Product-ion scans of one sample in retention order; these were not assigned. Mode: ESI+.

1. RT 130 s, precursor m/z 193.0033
88.9555 [0.126];
90.9497 [0.249];
102.9708 [0.215];
107.0516 [0.522];
123.9686 [0.365];
133.0694 [0.119];
135.0462 [1.000];
136.9547 [0.123];
137.9618 [0.123];
150.9709 [0.136]

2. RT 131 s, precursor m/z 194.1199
79.0560 [0.053];
84.9623 [0.058];
107.0510 [1.000];
108.0555 [0.095];
108.9647 [0.046];
109.9589 [0.070];
134.9769 [0.074];
135.0470 [0.831];
136.0486 [0.125];
194.1197 [0.222]

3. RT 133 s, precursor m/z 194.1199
79.0599 [0.082];
90.9561 [0.101];
107.0517 [0.396];
107.9637 [0.115];
135.0471 [1.000];
136.9589 [0.068];
149.0133 [0.055];
166.0241 [0.060];
188.9230 [0.122];
194.1210 [0.351]

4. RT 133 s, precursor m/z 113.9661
79.1042 [0.021];
90.9502 [1.000];
91.9527 [0.044];
100.9454 [0.233];
108.9619 [0.623];
113.9669 [0.073]

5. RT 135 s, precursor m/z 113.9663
79.0579 [0.028];
89.9531 [0.024];
90.9508 [1.000];
91.0067 [0.038];
91.9506 [0.038];
96.0884 [0.056];
97.0653 [0.027];
100.9453 [0.172];
108.9591 [0.296];
113.9651 [0.090]

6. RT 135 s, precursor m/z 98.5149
87.0064 [1.000];
88.9535 [0.083];
90.9519 [0.229];
96.0108 [0.492]

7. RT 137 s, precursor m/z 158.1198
79.0577 [0.118];
81.0724 [0.149];
93.0702 [0.064];
95.0515 [0.059];
95.0881 [1.000];
96.0911 [0.054];
97.0108 [0.040];
105.0402 [0.039];
123.0817 [0.042];
141.0947 [0.057]

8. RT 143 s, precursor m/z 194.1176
79.0585 [0.201];
91.0537 [0.121];
92.0595 [0.121];
102.9525 [0.134];
105.0720 [0.153];
107.0506 [0.159];
135.0450 [0.121];
141.0220 [0.115];
151.1101 [0.118];
194.1201 [1.000]

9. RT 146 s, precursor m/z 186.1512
79.0572 [0.240];
81.0724 [1.000];
82.0749 [0.051];
90.9514 [0.053];
95.0501 [0.056];
109.0713 [0.048];
123.1219 [0.145];
125.1003 [0.062];
168.1446 [0.050];
169.1246 [0.155]

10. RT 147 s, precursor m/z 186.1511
79.0576 [0.201];
81.0728 [1.000];
85.0692 [0.060];
95.0134 [0.055];
105.0745 [0.079];
113.9647 [0.054];
123.1204 [0.057];
133.1048 [0.102];
169.1252 [0.064];
186.1483 [0.057]

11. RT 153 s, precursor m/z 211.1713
79.0582 [0.274];
81.0734 [1.000];
83.0891 [0.170];
89.0478 [0.131];
89.9698 [0.203];
95.0695 [0.141];
95.0890 [0.274];
97.1090 [0.137];
145.0527 [0.131];
153.0106 [0.137]

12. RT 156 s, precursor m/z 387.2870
81.0733 [0.454];
86.0995 [0.244];
123.0814 [0.174];
153.0053 [0.208];
155.0217 [0.201];
162.1071 [0.183];
171.0160 [0.733];
184.0779 [0.165];
229.1102 [1.000];
231.1278 [0.263]

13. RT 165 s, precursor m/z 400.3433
85.0311 [0.468];
144.1034 [0.027];
341.2716 [0.022];
398.2422 [1.000];
400.3423 [0.155]

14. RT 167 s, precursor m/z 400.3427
85.0311 [0.262];
200.2021 [0.086];
398.2422 [1.000];
400.3437 [0.059]

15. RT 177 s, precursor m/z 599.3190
81.0728 [0.173];
83.0887 [0.153];
95.0878 [0.125];
97.1054 [0.093];
98.9867 [0.365];
121.1032 [0.198];
155.0104 [0.112];
184.0767 [0.308];
339.2905 [1.000];
340.2938 [0.248]

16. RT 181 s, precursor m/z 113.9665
85.0181 [0.032];
90.9507 [1.000];
91.0057 [0.045];
99.0052 [0.056];
100.9466 [0.152];
105.0487 [0.039];
108.9610 [0.458];
113.9642 [0.078]

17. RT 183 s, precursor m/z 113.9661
79.0547 [0.057];
90.9495 [1.000];
98.0648 [0.065];
100.9477 [0.275];
108.9605 [0.502]

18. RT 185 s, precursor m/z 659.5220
79.0569 [0.309];
81.0726 [0.806];
83.0884 [0.346];
91.0574 [0.187];
93.0725 [0.240];
95.0880 [0.400];
109.1037 [1.000];
155.1101 [0.160];
173.1195 [0.213];
184.0760 [0.168]

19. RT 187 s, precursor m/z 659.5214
79.0574 [0.506];
81.0728 [1.000];
83.0878 [0.478];
91.0556 [0.436];
93.0717 [0.387];
95.0882 [0.779];
97.1034 [0.244];
109.1031 [0.870];
155.1098 [0.327];
173.1198 [0.637]

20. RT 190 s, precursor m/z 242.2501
88.0776 [0.239];
88.0971 [0.039];
93.0724 [0.064];
102.0943 [0.098];
104.9751 [0.045];
106.0515 [0.042];
126.9705 [0.044];
180.1187 [0.044];
214.0897 [0.039];
242.2504 [1.000]

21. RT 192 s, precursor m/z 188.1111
81.0740 [0.279];
89.9658 [1.000];
90.9509 [0.682];
95.0883 [0.329];
107.9782 [0.258];
118.9680 [0.350];
131.9750 [0.509];
136.9548 [0.332];
172.0038 [0.325];
186.0360 [0.265]

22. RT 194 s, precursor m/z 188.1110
79.0568 [0.505];
81.0733 [0.395];
89.9654 [1.000];
90.9499 [0.605];
95.0886 [0.420];
105.0723 [0.334];
107.9769 [0.427];
108.9594 [0.424];
145.9931 [0.345];
149.9895 [0.516]

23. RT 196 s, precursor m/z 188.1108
89.9661 [1.000];
90.9500 [0.204];
100.9462 [0.297];
107.9764 [0.284];
118.9675 [0.149];
128.9826 [0.178];
131.9762 [0.323];
145.9931 [0.421];
149.9826 [0.302];
186.0235 [0.211]

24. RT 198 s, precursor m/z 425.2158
93.0713 [0.160];
95.0879 [0.204];
139.0067 [0.124];
154.1236 [0.183];
184.0714 [0.181];
207.0759 [0.129];
208.0784 [0.116];
295.2222 [0.266];
309.1335 [0.183];
425.2202 [1.000]

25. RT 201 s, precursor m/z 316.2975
88.0770 [0.126];
96.0851 [0.054];
102.0940 [0.071];
109.0695 [0.041];
130.1208 [0.045];
131.0881 [0.056];
156.0961 [0.046];
223.2091 [0.046];
256.2647 [1.000];
257.2720 [0.291]

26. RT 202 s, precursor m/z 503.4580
81.0729 [1.000];
84.0832 [0.420];
95.0876 [0.436];
110.0617 [0.265];
123.1196 [0.800];
364.3243 [0.188];
430.3685 [0.739];
431.3738 [0.200];
432.3813 [0.161];
503.4587 [0.536]

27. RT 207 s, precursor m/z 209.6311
89.9650 [1.000];
90.9510 [0.489];
106.9666 [0.317];
108.9622 [0.342];
116.9739 [0.702];
131.9759 [0.687];
145.9942 [0.590];
149.9849 [0.737];
172.0099 [0.479];
186.0265 [0.334]

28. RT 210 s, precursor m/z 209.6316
85.9715 [0.191];
89.9652 [1.000];
90.9486 [0.424];
107.9757 [0.446];
131.9738 [0.200];
143.9993 [0.188];
145.9896 [0.255];
149.9865 [0.224];
164.0037 [0.188];
172.0072 [0.309]

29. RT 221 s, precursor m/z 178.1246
91.0580 [1.000];
91.9481 [0.054];
99.9842 [0.089];
119.0560 [0.130];
120.0641 [0.112];
130.9652 [0.125];
135.1126 [0.196];
160.0772 [0.089];
178.1261 [0.357]

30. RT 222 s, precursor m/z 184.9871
81.0730 [0.156];
106.9821 [0.139];
110.9768 [0.121];
115.9652 [0.134];
116.9733 [1.000];
119.9559 [0.113];
135.9928 [0.143];
148.0889 [0.113];
155.0626 [0.108];
158.9976 [0.113]

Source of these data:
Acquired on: maXis
Run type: pooled QC
Study: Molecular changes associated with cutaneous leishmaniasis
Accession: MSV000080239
